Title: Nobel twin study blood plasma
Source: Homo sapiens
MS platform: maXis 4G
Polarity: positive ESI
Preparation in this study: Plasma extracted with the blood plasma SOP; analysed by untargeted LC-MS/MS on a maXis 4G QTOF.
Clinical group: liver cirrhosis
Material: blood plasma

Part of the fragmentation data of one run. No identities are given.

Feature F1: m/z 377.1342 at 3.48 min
81.0722 : 0.235, 133.0913 : 0.161, 148.0767 : 0.269, 178.1033 : 0.219, 187.0833 : 0.185, 195.1122 : 0.192, 205.0970 : 0.346, 299.0981 : 0.235, 302.1033 : 0.188, 306.0855 : 0.212, 317.1181 : 0.223, 359.1276 : 0.308, 360.1354 : 0.169, 377.1357 : 1.000

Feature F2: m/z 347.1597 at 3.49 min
81.0255 : 0.017, 101.0214 : 0.049, 132.0775 : 0.021, 174.0882 : 0.017, 215.1184 : 0.473, 216.1212 : 0.072, 245.0708 : 0.020, 269.1297 : 0.030, 297.1199 : 0.023, 315.1345 : 0.148, 316.1411 : 0.027, 334.1192 : 0.017, 345.1928 : 0.018, 347.1613 : 1.000

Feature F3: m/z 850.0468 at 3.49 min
175.0332 : 0.062, 176.0506 : 0.077, 246.9193 : 0.083, 251.1260 : 0.061, 431.8232 : 0.070, 441.2225 : 0.070, 494.0740 : 0.075, 583.9801 : 0.094, 676.7789 : 0.069, 797.2501 : 0.059, 808.0000 : 1.000, 809.0252 : 0.104, 816.1630 : 0.061, 847.3446 : 0.072

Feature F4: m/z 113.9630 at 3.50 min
90.0015 : 0.114, 90.9457 : 0.160, 97.9939 : 0.111, 99.0044 : 0.127, 100.9468 : 0.043, 113.9629 : 1.000

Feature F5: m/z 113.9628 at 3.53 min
90.9480 : 0.069, 100.9417 : 0.087, 113.9650 : 1.000

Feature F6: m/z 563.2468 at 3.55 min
156.9956 : 0.092, 217.0352 : 0.142, 259.0834 : 0.090, 273.0636 : 0.099, 352.0632 : 0.094, 362.0293 : 0.094, 384.0634 : 0.126, 387.2132 : 0.596, 388.2123 : 0.162, 405.2257 : 0.173, 409.1363 : 0.099, 415.0533 : 0.099, 473.2249 : 0.124, 563.2483 : 1.000

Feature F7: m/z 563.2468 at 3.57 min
86.0940 : 0.185, 180.0623 : 0.189, 199.0193 : 0.317, 211.1038 : 0.185, 270.1899 : 0.282, 272.9329 : 0.181, 315.1237 : 0.211, 387.2174 : 0.938, 388.2205 : 0.282, 488.1171 : 0.181, 508.1616 : 0.203, 521.1498 : 0.181, 522.0494 : 0.176, 563.2537 : 1.000

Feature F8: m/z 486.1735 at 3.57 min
203.9965 : 0.061, 243.1118 : 0.059, 277.1423 : 0.129, 282.9121 : 0.059, 286.0659 : 0.076, 310.1407 : 1.000, 311.1436 : 0.085, 312.9347 : 0.058, 321.9181 : 0.055, 359.1308 : 0.056, 430.2665 : 0.055, 447.1566 : 0.066, 460.8798 : 0.063, 486.1773 : 0.153

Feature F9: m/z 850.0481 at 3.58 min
164.9546 : 0.105, 236.9369 : 0.078, 246.9170 : 0.075, 275.0900 : 0.075, 391.9271 : 0.069, 392.1052 : 0.083, 540.3958 : 0.075, 552.9531 : 0.069, 675.9784 : 0.094, 676.0297 : 0.066, 808.0045 : 1.000, 809.0039 : 0.115, 813.0408 : 0.091, 850.0588 : 0.288

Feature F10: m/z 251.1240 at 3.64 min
118.9352 : 0.114, 132.9860 : 0.104, 149.0918 : 0.114, 163.0677 : 0.125, 171.0306 : 0.142, 177.1435 : 0.121, 184.9075 : 0.107, 187.0419 : 0.142, 192.0994 : 0.128, 208.9164 : 0.121, 210.0947 : 0.125, 215.8553 : 0.121, 232.1728 : 0.142, 251.1215 : 1.000

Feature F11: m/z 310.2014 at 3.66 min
79.0419 : 0.013, 85.0269 : 0.199, 98.9843 : 0.012, 121.0974 : 0.012, 144.1055 : 0.012, 149.0995 : 0.030, 167.0368 : 0.012, 180.0559 : 0.014, 235.0208 : 0.015, 251.1265 : 0.057, 287.0896 : 0.015, 291.0171 : 0.013, 300.1288 : 0.012, 310.2019 : 1.000

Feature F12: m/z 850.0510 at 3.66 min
83.0205 : 0.081, 246.9225 : 0.114, 254.9730 : 0.094, 275.0238 : 0.088, 285.0223 : 0.109, 319.9345 : 0.099, 368.0107 : 0.116, 451.9614 : 0.081, 481.7455 : 0.107, 760.1768 : 0.099, 807.9979 : 1.000, 809.0001 : 0.184, 815.0905 : 0.081, 850.0401 : 0.110

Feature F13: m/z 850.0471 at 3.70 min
121.0677 : 0.094, 248.9122 : 0.091, 299.9263 : 0.087, 317.9284 : 0.085, 349.0287 : 0.100, 375.0845 : 0.103, 432.0639 : 0.125, 641.0519 : 0.096, 660.1617 : 0.096, 675.9869 : 0.105, 711.6292 : 0.089, 807.9943 : 1.000, 809.0335 : 0.112, 850.0427 : 0.415

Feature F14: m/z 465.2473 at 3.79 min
189.1309 : 0.164, 203.0703 : 0.344, 213.1704 : 0.185, 231.0598 : 0.137, 253.1901 : 0.742, 271.2112 : 0.392, 275.0510 : 0.152, 288.1591 : 1.000, 289.1623 : 0.374, 299.1335 : 0.204, 317.0881 : 0.152, 429.2218 : 0.173, 447.2352 : 0.802, 448.2469 : 0.134

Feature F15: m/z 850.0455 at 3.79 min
141.1001 : 0.079, 205.0973 : 0.089, 228.9244 : 0.085, 248.9156 : 0.115, 376.0884 : 0.075, 389.0164 : 0.089, 431.9413 : 0.087, 470.8204 : 0.079, 586.1960 : 0.085, 600.6389 : 0.097, 675.9451 : 0.075, 687.8335 : 0.075, 808.0040 : 1.000, 808.9890 : 0.233

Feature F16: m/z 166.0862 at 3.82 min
84.9630 : 0.639, 95.0768 : 0.705, 102.9679 : 0.574, 105.0729 : 0.590, 109.0614 : 0.541, 121.0746 : 0.623, 122.0178 : 1.000, 123.0646 : 0.606, 129.0851 : 0.475, 136.0445 : 0.639, 139.0746 : 0.328, 143.9987 : 0.459, 151.0592 : 0.377, 164.0611 : 0.590

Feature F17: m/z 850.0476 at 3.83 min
84.0428 : 0.099, 221.1295 : 0.131, 225.1566 : 0.092, 227.9245 : 0.123, 245.9373 : 0.123, 315.0982 : 0.111, 338.9027 : 0.094, 357.9128 : 0.109, 403.9891 : 0.109, 646.7963 : 0.104, 675.9804 : 0.232, 807.9075 : 0.145, 807.9964 : 1.000, 809.0191 : 0.271

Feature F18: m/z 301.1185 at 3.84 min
125.0583 : 0.279, 136.9408 : 0.272, 153.0128 : 0.292, 181.1237 : 0.299, 196.1437 : 0.265, 212.0982 : 0.340, 240.0849 : 0.320, 241.1015 : 0.299, 241.1494 : 0.286, 243.1127 : 0.327, 276.1257 : 0.367, 282.8007 : 0.279, 283.1057 : 1.000, 299.1539 : 0.544

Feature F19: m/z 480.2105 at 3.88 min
84.0795 : 0.120, 119.0841 : 0.219, 129.0679 : 0.117, 152.0662 : 0.158, 153.0722 : 0.128, 189.0960 : 0.158, 213.1025 : 0.107, 227.1120 : 0.156, 271.1150 : 0.120, 302.1764 : 1.000, 305.1312 : 0.117, 332.2225 : 0.115, 401.9591 : 0.123, 452.2095 : 0.142

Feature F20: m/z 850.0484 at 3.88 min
188.9300 : 0.113, 228.9127 : 0.095, 245.9355 : 0.131, 253.1464 : 0.131, 272.1174 : 0.117, 311.1798 : 0.095, 347.1501 : 0.095, 449.1452 : 0.099, 493.0023 : 0.113, 642.3754 : 0.111, 675.9804 : 0.208, 713.9244 : 0.138, 808.0026 : 1.000, 809.0110 : 0.192

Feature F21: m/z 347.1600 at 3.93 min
128.0716 : 0.027, 146.0950 : 0.058, 172.0993 : 0.029, 187.1229 : 0.098, 215.1174 : 0.550, 216.1204 : 0.107, 247.1427 : 0.052, 269.1286 : 0.059, 270.1328 : 0.033, 315.1360 : 0.168, 316.1334 : 0.049, 329.1463 : 0.032, 331.2253 : 0.027, 347.1614 : 1.000

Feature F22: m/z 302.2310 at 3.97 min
82.0719 : 0.185, 85.0247 : 0.185, 115.0521 : 0.343, 133.0997 : 0.204, 135.0393 : 0.255, 197.1518 : 0.176, 200.0992 : 0.204, 201.0534 : 0.657, 202.0595 : 0.347, 219.0187 : 0.167, 243.1625 : 0.204, 282.0952 : 0.181, 283.1785 : 0.190, 302.2352 : 1.000

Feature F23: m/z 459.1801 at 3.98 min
113.9868 : 0.162, 130.9975 : 0.124, 142.0507 : 0.124, 142.9390 : 1.000, 172.0684 : 0.135, 174.1379 : 0.148, 201.0757 : 0.172, 206.9698 : 0.124, 213.1464 : 0.135, 239.1820 : 0.148, 255.2092 : 0.141, 284.0882 : 0.131, 393.9672 : 0.141, 414.0231 : 0.159

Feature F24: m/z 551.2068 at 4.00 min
115.9629 : 0.151, 133.9700 : 0.162, 136.9752 : 0.148, 159.1222 : 0.171, 197.0801 : 0.188, 375.1779 : 1.000, 376.1803 : 0.381, 488.1408 : 0.221, 498.4924 : 0.162, 507.5051 : 0.174, 526.9915 : 0.714, 527.4957 : 0.260, 536.9925 : 0.221, 551.2147 : 0.664

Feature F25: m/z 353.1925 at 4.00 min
154.0587 : 0.146, 161.1325 : 0.229, 182.9894 : 0.194, 194.9205 : 0.167, 197.0805 : 1.000, 209.0941 : 0.135, 255.2100 : 0.229, 293.1305 : 0.142, 306.1945 : 0.170, 324.1693 : 0.167, 329.2143 : 0.139, 351.0766 : 0.153, 351.2200 : 0.139, 353.1967 : 0.194

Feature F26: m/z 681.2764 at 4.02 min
152.0669 : 0.241, 161.0664 : 0.170, 205.0427 : 0.200, 225.0992 : 0.208, 227.1149 : 0.306, 238.0762 : 0.211, 254.1490 : 0.200, 266.1137 : 0.260, 299.1388 : 0.891, 411.1586 : 0.181, 429.1699 : 1.000, 430.1641 : 0.347, 443.1438 : 0.241, 477.0583 : 0.177

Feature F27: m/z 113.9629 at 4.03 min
90.9463 : 0.087, 113.9633 : 1.000

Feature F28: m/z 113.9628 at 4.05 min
90.9456 : 0.071, 113.9626 : 1.000

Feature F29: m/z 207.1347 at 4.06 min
77.0192 : 0.054, 84.9579 : 0.055, 97.0232 : 0.059, 125.0574 : 0.062, 133.0605 : 0.052, 135.0461 : 0.076, 149.0171 : 0.057, 179.0308 : 0.067, 190.8516 : 0.052, 191.0639 : 0.052, 194.0749 : 0.071, 198.1138 : 0.059, 205.1322 : 0.055, 207.1344 : 1.000

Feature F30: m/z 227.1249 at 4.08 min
110.1026 : 0.097, 131.9715 : 0.067, 132.9622 : 0.105, 143.0031 : 0.110, 143.9905 : 0.086, 151.1087 : 0.091, 156.0600 : 0.118, 169.0434 : 0.129, 169.1233 : 0.067, 173.0282 : 0.126, 185.0922 : 0.110, 187.9798 : 0.099, 193.1189 : 0.097, 227.1237 : 1.000

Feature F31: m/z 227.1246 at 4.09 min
84.9599 : 0.115, 112.0820 : 0.118, 136.1355 : 0.122, 155.0735 : 0.153, 163.0019 : 0.139, 167.1051 : 0.184, 168.9790 : 0.181, 182.9639 : 0.125, 185.0909 : 0.160, 187.0683 : 0.146, 194.0748 : 0.191, 200.0907 : 0.156, 211.1688 : 0.163, 227.1242 : 1.000

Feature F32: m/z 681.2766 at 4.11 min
152.0728 : 0.053, 212.1317 : 0.049, 225.0999 : 0.099, 271.1422 : 0.060, 285.1235 : 0.153, 299.1391 : 1.000, 300.1422 : 0.206, 301.1405 : 0.064, 351.1323 : 0.050, 411.1535 : 0.072, 429.1628 : 0.537, 430.1702 : 0.129, 649.2460 : 0.105, 681.2734 : 0.098

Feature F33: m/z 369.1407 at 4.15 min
98.9855 : 0.080, 100.0762 : 0.092, 142.9424 : 0.076, 172.9503 : 0.076, 173.0583 : 0.100, 189.0461 : 0.098, 257.1355 : 0.127, 284.1333 : 0.096, 288.1595 : 0.110, 297.1268 : 0.082, 336.1693 : 0.139, 337.1187 : 1.000, 338.1101 : 0.096, 369.1440 : 0.513

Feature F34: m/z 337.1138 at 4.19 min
117.0718 : 0.152, 122.0605 : 0.148, 140.9619 : 0.156, 149.0125 : 0.140, 174.0308 : 0.176, 180.0096 : 0.152, 186.1092 : 0.152, 193.0928 : 0.160, 208.0254 : 0.160, 246.9176 : 0.136, 257.0414 : 0.176, 275.1258 : 0.156, 335.1365 : 0.220, 337.1181 : 1.000

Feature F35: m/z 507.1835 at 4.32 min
113.9623 : 0.480, 136.9195 : 0.345, 271.2093 : 0.232, 285.1879 : 0.184, 321.0920 : 0.192, 328.1873 : 0.189, 343.1371 : 0.655, 345.1683 : 0.189, 425.1339 : 0.294, 443.1373 : 1.000, 444.1444 : 0.203, 459.1129 : 0.206, 461.1574 : 0.297, 502.1810 : 0.322

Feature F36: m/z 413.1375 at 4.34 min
131.0895 : 0.051, 142.0715 : 0.059, 142.9382 : 1.000, 160.1180 : 0.050, 197.1290 : 0.061, 198.1390 : 0.084, 212.1514 : 0.070, 213.1633 : 0.081, 253.1961 : 0.183, 254.1969 : 0.065, 272.2125 : 0.115, 351.1638 : 0.090, 411.2607 : 0.074, 413.1329 : 0.205

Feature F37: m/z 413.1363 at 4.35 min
142.9384 : 1.000, 144.9338 : 0.103, 153.0417 : 0.061, 162.0630 : 0.051, 197.1296 : 0.094, 213.1629 : 0.061, 231.8817 : 0.051, 234.1142 : 0.063, 243.1821 : 0.069, 253.2002 : 0.100, 272.2055 : 0.125, 286.1548 : 0.052, 351.1606 : 0.080, 413.1363 : 0.355

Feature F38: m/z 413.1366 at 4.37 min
121.0633 : 0.062, 142.9380 : 1.000, 160.9447 : 0.100, 175.0315 : 0.075, 217.0746 : 0.056, 253.2022 : 0.173, 272.2127 : 0.097, 312.6842 : 0.057, 313.2065 : 0.059, 337.1995 : 0.102, 362.8512 : 0.057, 376.2083 : 0.062, 411.2105 : 0.127, 413.1347 : 0.184

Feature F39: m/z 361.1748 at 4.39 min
129.0530 : 0.476, 172.0947 : 0.349, 174.0897 : 0.358, 190.0870 : 0.717, 191.0832 : 0.906, 192.0957 : 0.302, 215.1187 : 0.476, 216.1022 : 1.000, 231.1088 : 0.797, 269.1228 : 0.420, 287.1502 : 0.509, 343.1612 : 0.458, 344.1620 : 0.330, 361.1731 : 0.967

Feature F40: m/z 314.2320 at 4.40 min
80.9461 : 0.113, 85.0288 : 0.615, 92.8795 : 0.097, 107.0864 : 0.106, 196.0758 : 0.102, 255.0996 : 0.118, 255.1608 : 0.128, 256.1093 : 0.095, 269.1307 : 0.222, 271.2635 : 0.118, 273.1226 : 0.099, 299.1332 : 0.194, 312.1831 : 0.104, 314.2349 : 1.000

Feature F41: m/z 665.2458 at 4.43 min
101.0222 : 0.222, 162.0569 : 0.184, 188.0692 : 0.591, 232.0862 : 0.203, 233.0899 : 0.488, 257.0887 : 0.171, 269.0917 : 0.415, 291.0988 : 0.244, 297.0862 : 0.263, 315.0968 : 0.396, 315.1323 : 1.000, 333.1100 : 0.710, 334.1057 : 0.255, 443.1450 : 0.179

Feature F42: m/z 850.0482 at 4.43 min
117.9865 : 0.099, 159.0926 : 0.103, 222.9419 : 0.096, 229.9194 : 0.096, 245.9318 : 0.112, 291.1277 : 0.099, 364.1633 : 0.108, 380.1024 : 0.110, 471.9449 : 0.096, 501.0092 : 0.122, 510.8508 : 0.092, 808.0070 : 1.000, 809.0000 : 0.186, 850.0388 : 0.239

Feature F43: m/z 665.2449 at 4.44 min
187.0876 : 0.145, 188.0696 : 0.512, 189.0736 : 0.151, 214.0830 : 0.112, 232.0843 : 0.098, 233.0885 : 0.125, 315.0973 : 0.565, 315.1340 : 1.000, 316.1029 : 0.105, 316.1369 : 0.255, 333.1093 : 0.949, 334.1079 : 0.212, 443.1359 : 0.186, 529.1984 : 0.229

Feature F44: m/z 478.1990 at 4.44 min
83.0630 : 0.195, 202.1032 : 0.229, 215.0688 : 0.234, 263.0852 : 0.203, 300.1595 : 0.602, 301.1601 : 0.342, 316.1124 : 0.212, 319.0544 : 0.199, 319.1494 : 0.195, 333.1671 : 0.359, 375.1558 : 0.290, 381.0475 : 0.216, 476.1953 : 0.403, 478.2015 : 1.000

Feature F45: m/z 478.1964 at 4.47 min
145.0627 : 0.078, 169.0646 : 0.104, 181.0863 : 1.000, 182.0819 : 0.100, 223.0962 : 0.824, 237.1332 : 0.111, 239.1427 : 0.087, 300.1607 : 0.372, 301.1612 : 0.173, 316.1540 : 0.097, 317.1574 : 0.117, 450.2180 : 0.100, 476.1923 : 0.131, 478.2031 : 0.249

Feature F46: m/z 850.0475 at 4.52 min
120.0824 : 0.220, 173.9730 : 0.106, 245.9337 : 0.139, 246.0842 : 0.085, 305.1377 : 0.087, 305.2086 : 0.083, 440.9772 : 0.085, 563.9763 : 0.089, 580.8394 : 0.083, 620.3559 : 0.085, 808.0027 : 1.000, 808.9948 : 0.164, 810.0081 : 0.095, 850.0458 : 0.312

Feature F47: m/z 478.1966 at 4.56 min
112.0741 : 0.180, 256.0861 : 0.172, 265.1001 : 0.195, 271.1548 : 0.183, 278.9367 : 0.172, 297.1217 : 0.259, 300.1662 : 0.202, 301.1715 : 0.183, 330.1677 : 0.172, 433.1592 : 0.176, 450.2046 : 0.468, 460.1888 : 0.296, 476.1849 : 0.236, 478.1998 : 1.000

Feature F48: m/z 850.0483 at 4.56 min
175.9852 : 0.099, 255.2237 : 0.091, 256.1615 : 0.097, 307.8132 : 0.108, 341.1063 : 0.097, 351.7987 : 0.097, 454.9630 : 0.091, 500.5621 : 0.099, 515.2161 : 0.091, 520.8203 : 0.091, 696.1161 : 0.113, 702.6046 : 0.106, 808.0062 : 1.000, 809.0035 : 0.210

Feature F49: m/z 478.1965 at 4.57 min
140.0014 : 0.160, 267.1063 : 0.156, 269.1383 : 0.160, 300.1652 : 0.603, 301.1271 : 0.228, 306.1244 : 0.176, 318.1687 : 0.290, 341.0092 : 0.163, 343.1444 : 0.192, 376.1631 : 0.274, 377.1715 : 0.388, 450.1997 : 0.332, 451.1995 : 0.244, 478.2025 : 1.000

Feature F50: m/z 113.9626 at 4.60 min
90.9464 : 0.069, 113.9634 : 1.000

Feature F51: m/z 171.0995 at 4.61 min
107.9512 : 0.153, 109.1018 : 0.161, 116.0579 : 0.144, 117.0554 : 0.161, 118.9657 : 0.123, 129.0384 : 0.157, 132.0042 : 0.110, 143.0839 : 0.123, 148.9769 : 0.153, 152.9900 : 0.174, 165.0036 : 0.242, 168.0067 : 0.208, 171.0977 : 1.000

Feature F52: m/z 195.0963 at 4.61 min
95.0816 : 0.252, 110.0696 : 0.181, 121.1008 : 0.205, 135.0402 : 0.252, 135.0980 : 0.220, 138.0651 : 0.339, 160.0771 : 0.236, 172.9950 : 0.220, 179.1386 : 0.181, 189.0367 : 0.134, 195.0964 : 1.000

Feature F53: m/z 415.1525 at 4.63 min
81.0672 : 0.123, 135.1129 : 0.167, 142.9375 : 1.000, 144.9401 : 0.125, 145.0992 : 0.162, 160.1225 : 0.152, 160.9481 : 0.164, 255.2133 : 0.338, 256.2164 : 0.361, 274.2257 : 0.184, 339.2711 : 0.108, 353.1731 : 0.119, 354.1823 : 0.244, 415.1502 : 0.652

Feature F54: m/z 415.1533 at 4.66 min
76.0400 : 0.128, 142.9373 : 1.000, 179.1438 : 0.110, 183.1272 : 0.140, 199.1246 : 0.117, 212.0117 : 0.133, 255.2178 : 0.161, 256.2037 : 0.115, 273.2173 : 0.163, 353.1834 : 0.171, 354.1800 : 0.145, 367.1486 : 0.128, 413.2642 : 0.168, 415.1551 : 0.245

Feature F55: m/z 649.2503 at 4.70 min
233.0936 : 0.067, 257.1283 : 0.079, 284.1976 : 0.050, 299.1393 : 1.000, 300.1434 : 0.165, 314.1266 : 0.053, 315.0902 : 0.088, 327.1165 : 0.052, 416.2148 : 0.053, 427.1585 : 0.151, 445.1629 : 0.180, 446.1594 : 0.052, 471.3252 : 0.057, 645.7341 : 0.069

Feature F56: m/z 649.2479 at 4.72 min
187.1456 : 0.064, 200.0893 : 0.062, 255.1099 : 0.073, 297.1174 : 0.059, 299.1403 : 1.000, 300.1371 : 0.068, 301.1497 : 0.058, 315.0966 : 0.066, 327.1463 : 0.063, 427.1554 : 0.102, 445.1602 : 0.092, 505.2561 : 0.063, 549.2876 : 0.064, 649.2541 : 0.252

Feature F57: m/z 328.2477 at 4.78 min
85.0272 : 0.236, 103.0390 : 0.025, 107.0836 : 0.017, 149.1299 : 0.015, 209.1536 : 0.015, 227.0780 : 0.016, 237.1071 : 0.014, 248.9806 : 0.013, 261.0692 : 0.019, 269.1701 : 0.068, 273.1760 : 0.015, 285.0681 : 0.013, 287.0366 : 0.018, 328.2489 : 1.000

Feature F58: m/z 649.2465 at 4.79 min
115.9604 : 0.083, 122.0599 : 0.085, 213.1046 : 0.078, 213.1372 : 0.078, 257.1288 : 0.094, 299.0761 : 0.081, 299.1409 : 1.000, 300.1442 : 0.227, 301.1267 : 0.113, 316.1030 : 0.114, 428.1508 : 0.111, 445.1585 : 0.227, 448.1765 : 0.085, 512.2048 : 0.180

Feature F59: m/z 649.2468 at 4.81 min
175.0831 : 0.049, 239.1187 : 0.066, 271.1472 : 0.102, 284.1134 : 0.051, 293.0473 : 0.047, 295.1138 : 0.053, 299.1401 : 1.000, 300.1438 : 0.209, 315.1042 : 0.059, 427.1510 : 0.059, 445.1686 : 0.126, 513.2228 : 0.059, 629.7876 : 0.045, 647.2766 : 0.053

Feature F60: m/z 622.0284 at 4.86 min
158.0821 : 0.033, 215.1797 : 0.044, 309.9539 : 0.036, 321.2617 : 0.049, 339.2702 : 0.097, 414.3005 : 0.340, 432.3108 : 0.179, 433.3152 : 0.043, 450.3224 : 0.144, 477.9867 : 0.058, 540.0046 : 0.083, 558.0209 : 0.054, 608.3536 : 0.042, 622.0280 : 1.000

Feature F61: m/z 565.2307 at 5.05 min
129.1001 : 0.249, 145.1021 : 0.218, 172.0730 : 0.235, 173.0830 : 0.225, 207.1156 : 0.360, 211.0866 : 0.246, 229.0958 : 0.201, 341.1124 : 0.387, 359.1225 : 1.000, 360.1230 : 0.284, 511.1869 : 0.214, 529.2021 : 0.381, 547.2116 : 0.377, 565.2328 : 0.519

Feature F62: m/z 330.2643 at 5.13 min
85.0277 : 0.466, 86.0291 : 0.033, 137.0976 : 0.032, 144.0998 : 0.089, 161.1326 : 0.045, 183.0272 : 0.032, 223.0468 : 0.034, 255.1112 : 0.045, 271.1859 : 0.113, 278.9467 : 0.035, 286.1217 : 0.035, 290.1410 : 0.036, 321.0524 : 0.036, 330.2654 : 1.000

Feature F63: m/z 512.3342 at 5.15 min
104.1057 : 0.259, 105.1102 : 0.029, 124.9990 : 0.064, 175.1061 : 0.021, 184.0725 : 0.744, 185.0769 : 0.035, 241.1008 : 0.018, 351.2175 : 0.018, 385.0435 : 0.018, 391.9559 : 0.019, 486.2374 : 0.020, 494.3181 : 0.055, 495.3565 : 0.025, 512.3361 : 1.000

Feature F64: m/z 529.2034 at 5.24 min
86.0557 : 0.124, 150.9003 : 0.203, 198.9010 : 0.134, 210.9934 : 0.131, 242.0709 : 0.141, 263.2407 : 0.137, 307.1635 : 0.245, 338.2234 : 0.124, 353.1618 : 0.131, 361.1816 : 0.131, 455.0134 : 0.134, 477.0887 : 0.134, 487.0946 : 0.160, 529.2007 : 1.000

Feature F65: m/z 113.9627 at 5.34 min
84.0162 : 0.077, 85.0627 : 0.068, 100.9456 : 0.068, 113.9632 : 1.000

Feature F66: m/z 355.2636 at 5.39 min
81.0548 : 0.089, 119.0833 : 0.149, 129.0823 : 0.115, 135.1174 : 0.065, 147.1219 : 0.068, 157.0714 : 0.073, 159.1187 : 0.065, 181.1216 : 0.068, 185.1356 : 0.089, 201.1612 : 0.075, 207.1402 : 0.104, 331.2235 : 0.098, 353.2241 : 0.092, 355.2638 : 1.000

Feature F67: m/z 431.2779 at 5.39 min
142.0947 : 0.180, 177.1624 : 0.197, 179.9234 : 0.159, 194.0818 : 0.240, 211.0333 : 0.206, 226.9955 : 0.240, 230.2007 : 0.185, 237.0038 : 0.159, 282.9050 : 0.150, 416.2001 : 0.159, 416.3198 : 0.193, 417.3164 : 0.167, 429.2634 : 0.202, 431.2798 : 1.000

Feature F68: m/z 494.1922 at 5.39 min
104.1073 : 0.073, 182.1248 : 0.077, 252.1209 : 0.078, 256.0067 : 0.083, 286.1429 : 0.109, 301.2478 : 0.082, 313.1295 : 0.085, 330.1609 : 0.176, 331.1582 : 0.098, 338.0012 : 0.091, 344.1347 : 0.090, 458.1759 : 0.142, 476.1886 : 0.303, 494.1906 : 1.000

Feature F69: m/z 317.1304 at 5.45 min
134.0569 : 0.078, 163.0845 : 0.197, 191.0820 : 0.195, 201.0559 : 0.114, 211.0825 : 0.084, 225.1012 : 0.089, 226.1107 : 0.089, 238.1087 : 0.082, 255.1210 : 0.100, 271.1056 : 0.087, 271.1470 : 0.084, 299.1395 : 1.000, 300.1425 : 0.101, 308.1193 : 0.179

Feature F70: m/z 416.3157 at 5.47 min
76.0376 : 0.187, 125.0035 : 0.120, 187.1472 : 0.159, 203.1814 : 0.124, 228.1901 : 0.109, 288.1411 : 0.112, 323.2761 : 0.202, 324.2794 : 0.219, 340.2659 : 0.150, 341.2798 : 0.281, 342.2879 : 0.180, 344.3079 : 0.112, 357.2868 : 0.148, 416.3190 : 1.000

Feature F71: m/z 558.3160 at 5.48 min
104.1066 : 0.746, 142.9402 : 0.136, 146.9817 : 0.188, 184.0735 : 0.980, 185.0761 : 0.108, 221.1109 : 0.070, 375.2483 : 0.095, 499.2446 : 0.714, 500.2469 : 0.161, 541.3051 : 0.101, 542.3298 : 0.532, 543.3218 : 0.148, 555.3142 : 0.068, 558.3181 : 1.000

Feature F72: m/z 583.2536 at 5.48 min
104.1124 : 0.057, 164.9187 : 0.057, 184.0721 : 0.315, 194.0875 : 0.057, 210.1151 : 0.084, 297.1229 : 0.664, 298.1274 : 0.134, 299.1394 : 0.091, 399.2530 : 0.139, 405.1822 : 0.073, 523.2592 : 0.072, 566.3231 : 0.301, 567.3229 : 0.112, 583.2526 : 1.000

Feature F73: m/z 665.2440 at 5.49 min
188.0690 : 0.232, 229.0905 : 0.245, 233.0928 : 0.298, 315.0951 : 0.455, 315.1333 : 1.000, 333.1072 : 0.781, 528.2198 : 0.376, 529.2071 : 0.420, 530.2015 : 0.310, 547.2145 : 0.276, 587.2183 : 0.354, 629.2274 : 0.495, 663.2614 : 0.351, 665.2490 : 0.241

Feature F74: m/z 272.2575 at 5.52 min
103.9627 : 0.080, 110.1034 : 0.103, 133.0976 : 0.065, 175.1475 : 0.091, 188.1044 : 0.062, 191.0559 : 0.062, 205.9890 : 0.080, 225.1133 : 0.063, 249.1340 : 0.095, 254.1958 : 0.067, 254.2485 : 1.000, 255.2535 : 0.088, 258.2149 : 0.063, 272.2591 : 0.595

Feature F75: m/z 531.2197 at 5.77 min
125.0620 : 0.201, 285.1632 : 0.157, 308.1278 : 0.234, 321.2417 : 0.183, 353.2977 : 0.150, 355.1903 : 0.601, 434.0993 : 0.168, 448.2083 : 0.172, 476.1478 : 0.150, 477.2756 : 0.161, 496.0927 : 0.179, 512.0096 : 0.249, 529.3339 : 0.505, 531.2238 : 1.000

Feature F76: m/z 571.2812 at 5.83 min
93.0671 : 0.050, 99.0757 : 0.051, 119.0840 : 0.063, 135.0408 : 0.079, 143.0528 : 0.048, 159.0484 : 0.047, 171.0410 : 0.091, 201.0533 : 0.245, 202.0544 : 0.108, 274.8381 : 0.066, 286.1430 : 1.000, 287.1441 : 0.345, 300.9553 : 0.048, 379.1506 : 0.051

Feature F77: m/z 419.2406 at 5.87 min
133.1021 : 0.040, 159.0392 : 0.031, 244.9949 : 0.035, 251.1298 : 0.043, 305.9462 : 0.018, 311.1059 : 0.024, 357.0311 : 0.024, 358.2815 : 0.028, 382.1389 : 0.025, 384.2345 : 0.038, 398.1563 : 0.045, 406.3613 : 0.025, 417.3194 : 0.029, 419.2417 : 1.000

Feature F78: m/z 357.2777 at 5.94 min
93.0703 : 0.128, 95.0861 : 0.132, 124.1212 : 0.087, 133.0993 : 0.075, 145.1004 : 0.073, 161.1324 : 0.102, 163.0681 : 0.093, 215.1869 : 0.097, 243.2144 : 0.070, 247.1646 : 0.075, 262.1878 : 0.113, 279.1224 : 0.070, 305.2400 : 0.073, 357.2804 : 1.000

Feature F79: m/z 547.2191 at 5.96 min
115.9580 : 0.210, 174.0791 : 0.150, 183.0920 : 0.129, 184.0738 : 0.257, 229.0995 : 0.467, 282.1134 : 0.134, 294.1213 : 0.202, 397.1645 : 0.139, 511.2010 : 0.354, 529.2086 : 0.273, 530.2052 : 0.548, 531.2042 : 0.134, 544.3369 : 0.139, 547.2225 : 1.000

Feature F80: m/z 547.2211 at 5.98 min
131.0609 : 0.270, 172.0741 : 0.280, 184.0773 : 0.890, 214.8934 : 0.265, 231.1223 : 0.240, 250.1101 : 0.260, 269.1288 : 0.370, 315.1262 : 0.305, 341.1169 : 0.355, 529.2057 : 0.965, 530.2037 : 1.000, 531.1941 : 0.425, 544.3503 : 0.280, 547.2223 : 0.830

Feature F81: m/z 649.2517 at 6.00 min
160.0965 : 0.066, 187.0846 : 0.074, 187.1097 : 0.060, 188.0726 : 0.106, 205.0965 : 0.061, 227.1120 : 0.076, 299.1376 : 1.000, 300.1421 : 0.373, 315.0934 : 0.144, 513.2186 : 0.076, 560.0721 : 0.061, 633.2135 : 0.088, 647.2736 : 0.345, 649.2431 : 0.097

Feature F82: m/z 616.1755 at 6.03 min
224.9165 : 0.102, 226.9230 : 0.104, 344.1846 : 0.107, 426.3814 : 0.100, 444.1969 : 0.095, 462.1989 : 0.122, 478.2054 : 0.102, 498.1567 : 0.422, 499.1482 : 0.107, 549.0203 : 0.113, 557.1668 : 0.236, 558.1653 : 0.352, 614.1879 : 0.129, 616.1771 : 1.000

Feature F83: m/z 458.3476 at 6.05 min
85.0272 : 0.410, 95.0827 : 0.052, 121.0993 : 0.056, 153.1083 : 0.047, 180.0737 : 0.049, 193.0790 : 0.058, 244.2217 : 0.051, 251.2308 : 0.098, 278.0025 : 0.055, 279.2330 : 0.083, 297.2086 : 0.049, 314.9593 : 0.053, 325.2619 : 0.047, 458.3492 : 1.000

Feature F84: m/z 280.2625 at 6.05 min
82.0668 : 0.137, 95.0782 : 0.117, 105.0718 : 0.143, 111.1096 : 0.127, 138.1290 : 0.123, 147.1156 : 0.227, 149.1336 : 0.283, 151.1462 : 0.133, 183.1396 : 0.113, 250.2460 : 0.160, 252.0920 : 0.170, 262.2458 : 0.140, 263.2329 : 0.117, 280.2602 : 1.000

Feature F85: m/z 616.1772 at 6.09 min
388.1922 : 0.134, 393.9819 : 0.197, 420.3101 : 0.140, 480.2141 : 0.155, 496.1346 : 0.134, 497.1268 : 0.179, 498.1502 : 0.445, 499.1400 : 0.155, 515.1977 : 0.137, 557.1519 : 0.299, 557.1766 : 0.284, 558.1659 : 0.364, 560.9034 : 0.137, 616.1813 : 1.000

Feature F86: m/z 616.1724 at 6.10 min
86.0895 : 0.201, 109.0650 : 0.145, 123.0824 : 0.138, 185.1622 : 0.135, 228.9119 : 0.142, 261.1435 : 0.145, 269.9445 : 0.204, 303.1286 : 0.194, 497.1470 : 0.156, 498.1447 : 0.602, 499.1363 : 0.173, 557.1667 : 0.408, 614.1852 : 0.156, 616.1802 : 1.000

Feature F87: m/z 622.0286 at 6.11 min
147.1133 : 0.037, 159.1160 : 0.052, 161.1298 : 0.040, 255.2113 : 0.371, 256.2195 : 0.051, 273.2213 : 0.180, 310.9384 : 0.033, 429.3021 : 0.067, 430.3069 : 0.035, 449.2549 : 0.197, 477.9879 : 0.063, 540.0049 : 0.044, 558.0161 : 0.037, 622.0264 : 1.000

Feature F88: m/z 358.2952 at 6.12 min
85.0262 : 0.270, 85.1014 : 0.059, 86.0312 : 0.063, 99.1178 : 0.069, 147.0824 : 0.057, 185.0491 : 0.040, 237.1279 : 0.050, 283.0980 : 0.047, 299.2163 : 0.115, 300.2258 : 0.056, 312.9793 : 0.044, 342.2415 : 0.049, 356.2852 : 0.050, 358.2962 : 1.000

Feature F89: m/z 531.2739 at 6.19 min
118.0877 : 0.067, 119.0853 : 1.000, 120.0894 : 0.114, 129.0512 : 0.027, 133.0636 : 0.076, 135.0791 : 0.030, 225.8219 : 0.027, 267.1291 : 0.028, 397.2015 : 0.074, 412.1827 : 0.031, 415.2108 : 0.040, 416.2114 : 0.028, 437.1969 : 0.070, 531.2789 : 0.186

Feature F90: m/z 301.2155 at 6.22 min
93.0567 : 0.159, 93.0697 : 0.170, 111.1451 : 0.159, 131.0844 : 0.242, 134.1176 : 0.187, 157.0992 : 0.273, 177.0928 : 0.180, 185.1312 : 0.173, 235.1665 : 0.208, 241.1974 : 0.145, 243.1089 : 0.163, 285.1829 : 0.145, 299.1892 : 0.142, 301.2178 : 1.000

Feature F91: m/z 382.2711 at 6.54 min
76.0235 : 0.136, 80.9500 : 0.140, 121.1035 : 0.151, 177.1665 : 0.159, 235.1387 : 0.144, 256.2810 : 0.199, 264.2666 : 0.210, 266.2794 : 0.273, 268.9161 : 0.155, 284.2965 : 0.605, 285.2973 : 0.284, 311.0185 : 0.140, 363.2522 : 0.192, 382.2729 : 1.000
